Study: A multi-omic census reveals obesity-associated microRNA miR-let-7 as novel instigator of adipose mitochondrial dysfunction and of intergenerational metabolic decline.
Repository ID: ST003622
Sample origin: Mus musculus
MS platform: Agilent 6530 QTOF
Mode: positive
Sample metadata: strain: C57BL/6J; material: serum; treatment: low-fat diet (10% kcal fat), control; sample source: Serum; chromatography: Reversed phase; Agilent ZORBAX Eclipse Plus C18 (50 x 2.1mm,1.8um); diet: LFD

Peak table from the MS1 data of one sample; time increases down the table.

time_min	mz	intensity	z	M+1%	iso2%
1.46	185.035	8.2e2	-	-	-
1.46	45.035	7.9e2	-	-	-
1.46	131.929	1.9e3	-	-	-
1.46	107.074	1.1e3	-	-	-
1.47	385.129	4.0e3	-	-	-
1.47	166.086	2.9e3	-	-	-
1.47	174.955	1.0e3	-	-	-
1.47	130.007	1.3e3	-	-	-
1.47	88.074	1.0e3	-	-	-
1.47	263.075	8.8e2	-	-	-
1.47	148.004	7.0e2	-	-	-
1.48	123.055	1.0e3	-	-	-
1.48	220.132	7.5e2	-	-	-
1.48	651.110	3.0e3	1	31	-
1.48	174.034	2.1e3	-	-	-
1.48	139.050	1.5e3	-	-	-
1.48	197.052	1.4e3	-	-	-
1.48	689.061	1.4e3	-	-	-
1.48	136.043	1.1e3	-	-	-
1.48	673.088	9.4e2	-	-	-
1.48	318.068	8.0e2	-	-	-
1.48	420.196	8.0e2	-	-	-
1.48	735.089	7.2e2	-	-	-
1.49	484.116	4.1e3	1	22	11
1.49	657.122	3.8e3	1	31	28
1.49	355.075	1.7e3	-	-	-
1.49	679.105	1.6e3	1	32	24
1.49	298.569	1.2e3	-	-	-
1.49	334.544	1.1e3	-	-	-
1.49	415.080	9.1e2	-	-	-
1.49	538.127	8.8e2	-	-	-
1.49	733.098	7.9e2	-	-	-
1.50	241.155	3.5e3	-	-	-
1.50	156.071	1.3e3	-	-	-
1.50	148.092	1.2e3	-	-	-
1.50	242.152	1.0e3	-	-	-
1.50	711.118	1.0e3	-	-	-
1.50	102.056	1.0e3	-	-	-
1.50	176.048	8.3e2	-	-	-
1.50	765.052	7.1e2	-	-	-
1.50	326.056	2.2e3	2	23	-
1.50	242.112	2.1e3	-	-	-
1.51	174.024	2.6e3	-	-	-
1.51	339.155	2.1e3	-	-	-
1.51	231.054	1.2e3	-	-	-
1.51	102.053	1.1e3	-	-	-
1.51	255.094	8.8e2	-	-	-
1.51	262.982	8.4e2	-	-	-
1.51	199.069	2.3e3	-	-	-
1.51	319.068	2.2e3	-	-	-
1.51	230.157	1.6e3	-	-	-
1.51	91.019	1.1e3	-	-	-
1.51	313.013	1.0e3	-	-	-
1.51	220.128	9.0e2	-	-	-
1.51	489.064	7.8e2	-	-	-
1.51	419.313	7.3e2	-	-	-
1.52	203.053	4.0e3	-	-	-
1.52	229.976	2.7e3	-	-	-
1.52	303.055	2.3e3	-	-	-
1.52	271.002	1.7e3	-	-	-
1.52	281.074	1.7e3	-	-	-
1.52	169.041	1.6e3	-	-	-
1.52	348.989	1.4e3	-	-	-
1.52	306.152	1.3e3	-	-	-
1.52	190.081	1.2e3	-	-	-
1.52	190.027	9.8e2	-	-	-
1.52	168.002	9.2e2	-	-	-
1.52	260.974	2.5e3	-	-	-
1.52	240.098	2.3e3	-	-	-
1.52	325.040	1.3e3	-	-	-
1.52	214.001	1.2e3	-	-	-
1.52	283.088	1.2e3	-	-	-
1.52	133.514	1.1e3	-	-	-
1.52	210.060	1.0e3	-	-	-
1.52	255.034	9.9e2	-	-	-
1.53	214.051	9.7e2	-	-	-
1.53	224.999	7.1e2	-	-	-
1.53	162.108	3.8e3	-	-	-
1.53	192.069	3.6e3	-	-	-
1.53	42.034	1.9e3	-	-	-
1.53	83.061	1.5e3	-	-	-
1.53	125.530	1.0e3	-	-	-
1.53	139.002	9.7e2	-	-	-
1.53	80.948	7.8e2	-	-	-
1.54	157.015	9.3e2	-	-	-
1.54	163.076	8.0e2	-	-	-
1.54	218.989	8.0e2	-	-	-
1.55	924.016	1.3e3	-	-	-
1.55	209.127	9.9e2	-	-	-
1.55	315.137	7.9e2	-	-	-
1.56	344.134	1.6e3	-	-	-
1.56	142.947	8.7e2	-	-	-
1.56	237.000	1.9e3	-	-	-
1.56	113.962	1.0e3	-	-	-
1.56	186.076	8.2e2	-	-	-
1.57	156.066	1.6e3	-	-	-
1.57	90.977	8.5e2	-	-	-
1.57	107.090	7.9e2	-	-	-
1.57	162.112	2.9e3	-	-	-
1.57	224.130	1.2e3	-	-	-
1.57	263.076	1.0e3	-	-	-
1.57	388.611	8.0e2	-	-	-
1.57	84.960	8.0e2	-	-	-
1.58	205.021	2.5e3	-	-	-
1.58	158.962	1.8e3	-	-	-
1.58	224.126	1.4e3	-	-	-
1.58	110.017	8.2e2	-	-	-
1.58	775.210	7.8e2	-	-	-
1.59	243.084	3.5e3	1	12	-
1.59	388.109	2.1e3	1	34	-
1.59	136.050	1.6e3	-	-	-
1.59	194.119	9.7e2	-	-	-
1.59	290.154	7.1e2	-	-	-
1.60	208.154	3.9e3	-	-	-
1.60	331.167	1.9e3	2	38	-
1.60	60.045	1.5e3	-	-	-
1.60	306.155	1.2e3	-	-	-
1.60	329.030	1.1e3	-	-	-
1.60	154.968	9.9e2	-	-	-
1.60	443.059	7.4e2	-	-	-
1.61	64.081	1.3e3	-	-	-
1.61	289.041	1.2e3	-	-	-
1.61	334.975	1.2e3	-	-	-
1.61	283.032	1.0e3	-	-	-
1.61	359.063	9.0e2	-	-	-
1.61	198.110	2.4e3	-	-	-
1.61	162.529	1.9e3	-	-	-
1.61	345.001	1.5e3	-	-	-
1.61	325.019	1.2e3	-	-	-
1.61	661.329	7.7e2	-	-	-
1.61	227.003	7.2e2	-	-	-
1.61	533.108	6.9e2	-	-	-
1.62	180.102	2.7e3	-	-	-
1.62	230.159	1.5e3	-	-	-
1.62	127.039	1.0e3	-	-	-
1.62	105.054	2.2e3	-	-	-
1.62	255.994	1.6e3	-	-	-
1.62	172.059	1.4e3	-	-	-
1.62	85.029	1.1e3	-	-	-
1.62	326.121	8.5e2	-	-	-
1.62	366.117	8.1e2	-	-	-
1.63	225.087	1.5e3	-	-	-
1.63	231.006	9.9e2	-	-	-
1.63	233.108	7.3e2	-	-	-
1.63	242.063	2.0e3	-	-	-
1.63	260.074	8.2e2	-	-	-
1.63	102.052	7.4e2	-	-	-
1.63	287.984	7.0e2	-	-	-
1.64	255.992	1.8e3	-	-	-
1.64	314.133	1.2e3	-	-	-
1.64	175.015	1.2e3	-	-	-
1.64	240.016	1.0e3	-	-	-
1.64	130.527	7.7e2	-	-	-
1.64	238.095	1.9e3	-	-	-
1.64	174.952	1.1e3	-	-	-
1.64	59.060	6.9e2	-	-	-
1.65	205.022	1.6e3	-	-	-
1.65	378.140	1.5e3	-	-	-
1.65	64.081	1.1e3	-	-	-
1.65	225.085	8.5e2	-	-	-
1.65	122.964	8.3e2	-	-	-
1.65	84.962	7.3e2	-	-	-
1.65	134.083	7.3e2	-	-	-
1.66	131.930	1.9e3	-	-	-
1.66	304.138	1.8e3	-	-	-
1.66	383.095	1.6e3	-	-	-
1.66	361.137	3.4e3	-	-	-
1.66	230.156	1.5e3	-	-	-
1.66	322.130	1.2e3	-	-	-
1.66	81.937	9.2e2	-	-	-
1.66	293.134	7.5e2	-	-	-
1.67	144.063	1.2e3	-	-	-
1.67	174.956	1.1e3	-	-	-
1.67	195.993	8.4e2	-	-	-
1.67	162.110	2.1e3	-	-	-
1.67	151.038	9.8e2	-	-	-
1.68	116.978	8.6e2	-	-	-
1.68	233.112	2.6e3	-	-	-
1.69	233.114	2.9e3	-	-	-
1.69	192.124	1.7e3	-	-	-
1.69	613.154	7.7e2	-	-	-
1.69	107.049	2.8e3	-	-	-
1.69	77.039	2.3e3	-	-	-
1.69	453.050	2.3e3	1	31	-
1.69	120.059	1.4e3	-	-	-
1.69	109.070	1.1e3	-	-	-
1.69	598.147	1.1e3	-	-	-
1.69	582.176	1.1e3	-	-	-
1.69	429.098	7.1e2	-	-	-
1.70	226.048	2.4e3	-	-	-
1.70	220.038	2.0e3	-	-	-
1.70	266.033	1.7e3	-	-	-
1.70	271.980	1.6e3	-	-	-
1.70	282.006	1.5e3	-	-	-
1.70	363.156	1.1e3	-	-	-
1.70	156.070	9.8e2	-	-	-
1.70	455.055	8.8e2	-	-	-
1.70	205.059	8.3e2	-	-	-
1.70	280.092	4.2e3	-	-	-
1.70	278.125	3.5e3	-	-	-
